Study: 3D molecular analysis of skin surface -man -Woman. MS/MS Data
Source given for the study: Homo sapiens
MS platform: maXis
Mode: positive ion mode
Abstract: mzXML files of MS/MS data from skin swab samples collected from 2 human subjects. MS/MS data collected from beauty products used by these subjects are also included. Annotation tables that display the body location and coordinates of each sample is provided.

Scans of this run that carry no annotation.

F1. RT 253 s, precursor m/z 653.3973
peaks = {219.9887: 7676, 246.9303: 4645, 329.9360: 4645, 337.0939: 6965, 390.9656: 8571, 437.1915: 6606, 460.9994: 6251, 491.8464: 9467, 504.9584: 5359, 517.8036: 5537, 544.7997: 8038, 544.9530: 5000, 551.0077: 6429, 552.3256: 8394, 563.3073: 5892, 565.8317: 8927, 587.8360: 5000, 621.1111: 10000}

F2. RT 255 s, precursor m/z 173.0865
peaks = {83.9538: 834, 130.0421: 10000, 146.9803: 4335, 156.9641: 6500, 159.9948: 6335}

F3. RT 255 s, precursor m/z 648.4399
peaks = {144.1072: 6353, 159.9671: 5405, 172.9432: 6484, 234.0864: 5947, 243.1526: 6890, 248.8194: 5947, 254.1452: 6216, 281.0099: 7432, 330.7932: 6353, 393.2155: 5811, 446.1020: 5269, 510.8956: 5947, 526.1086: 5674, 569.0075: 6484, 573.2203: 9053, 587.0552: 6216, 599.9385: 6890, 631.3910: 10000}

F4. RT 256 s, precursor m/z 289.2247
peaks = {140.1013: 4133, 146.1180: 5733, 160.1306: 5600, 176.9140: 4931, 184.1685: 5733, 185.1723: 6264, 227.9505: 6665, 236.9718: 3999, 266.9420: 4931, 268.9221: 3199, 273.2190: 10000, 274.2220: 6799, 286.9678: 5199, 287.0757: 4931}

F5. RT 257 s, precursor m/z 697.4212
peaks = {232.9643: 8298, 243.1494: 7165, 254.1419: 10000, 302.7332: 8486, 321.9653: 7546, 479.1247: 6413, 529.7976: 7358, 535.8415: 6789, 552.5033: 6789, 583.8919: 7165, 591.0435: 6789, 608.9337: 9239, 610.9582: 6601, 625.8407: 8298, 652.8802: 6977, 661.9915: 6789, 676.5114: 8486, 678.8628: 8298}

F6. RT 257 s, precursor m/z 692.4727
peaks = {255.2342: 9107, 374.9870: 9287, 397.0119: 7143, 502.4623: 7857, 506.9679: 6430, 507.9225: 10000, 510.8324: 7143, 526.9895: 7324, 541.8918: 6787, 545.6592: 8037, 555.9788: 5713, 598.7935: 7324, 602.0209: 5537, 604.7432: 5713, 621.1608: 6250, 633.8099: 6430, 651.3204: 8037, 660.4873: 6430}

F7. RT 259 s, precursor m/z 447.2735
peaks = {143.1105: 9490, 240.0353: 6268, 275.9829: 9149, 300.9393: 3897, 308.9826: 8644, 312.9507: 5763, 323.2197: 5253, 325.9763: 3897, 342.0914: 2881, 363.8857: 8474, 374.9485: 8134, 383.1567: 5085, 405.0604: 6103, 407.2617: 3052, 409.2276: 4237, 427.4166: 6103, 429.1006: 6268, 445.1904: 10000}

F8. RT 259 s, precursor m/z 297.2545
peaks = {115.0733: 2563, 135.0792: 4529, 158.9696: 4700, 177.9344: 4614, 217.0242: 3845, 218.9042: 3589, 226.9394: 3247, 236.9810: 2136, 241.1339: 1794, 250.1109: 4700, 253.0679: 3503, 257.2502: 10000, 257.2823: 3076, 258.2474: 3162, 274.9823: 4443, 275.2529: 769, 283.1753: 2991}

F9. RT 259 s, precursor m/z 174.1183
peaks = {115.9393: 5929, 131.0081: 6175, 135.9060: 741, 158.0053: 5064, 158.0803: 3952, 158.1228: 10000, 158.9621: 4817, 171.9425: 2841, 171.9973: 5432}

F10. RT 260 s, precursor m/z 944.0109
peaks = {337.2440: 5452, 394.0129: 8361, 407.2057: 6909, 416.0297: 9817, 429.9255: 5452, 457.5077: 9270, 539.2047: 8539, 562.9206: 5635, 565.9648: 6000, 623.7028: 7635, 696.9762: 6178, 700.8475: 10000, 735.4110: 7635, 780.4647: 5817, 802.8171: 10000, 837.9307: 6726, 843.0644: 9635, 850.9916: 6726}

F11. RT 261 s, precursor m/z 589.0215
peaks = {177.1206: 5000, 190.1300: 5566, 199.1255: 4717, 210.1131: 10000, 221.1354: 4717, 231.1248: 5093, 240.9487: 5376, 243.1682: 4905, 272.8224: 5000, 300.8186: 4341, 439.9669: 5093, 509.1748: 4341, 516.6230: 4529, 522.8099: 5659, 548.5078: 5190, 560.0683: 6318, 572.6156: 6416, 576.1442: 6602}

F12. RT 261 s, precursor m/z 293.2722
peaks = {140.1132: 4512, 140.1367: 1079, 160.1308: 9212, 161.1344: 4704, 162.8793: 1863, 198.9795: 4512, 203.1266: 2549, 238.1588: 4704, 239.1516: 3136, 248.0041: 5099, 273.2170: 10000, 273.2432: 5981, 275.2201: 2256, 277.7741: 1176, 280.9566: 5686, 291.1490: 2549, 291.1864: 3530, 291.2339: 5000}
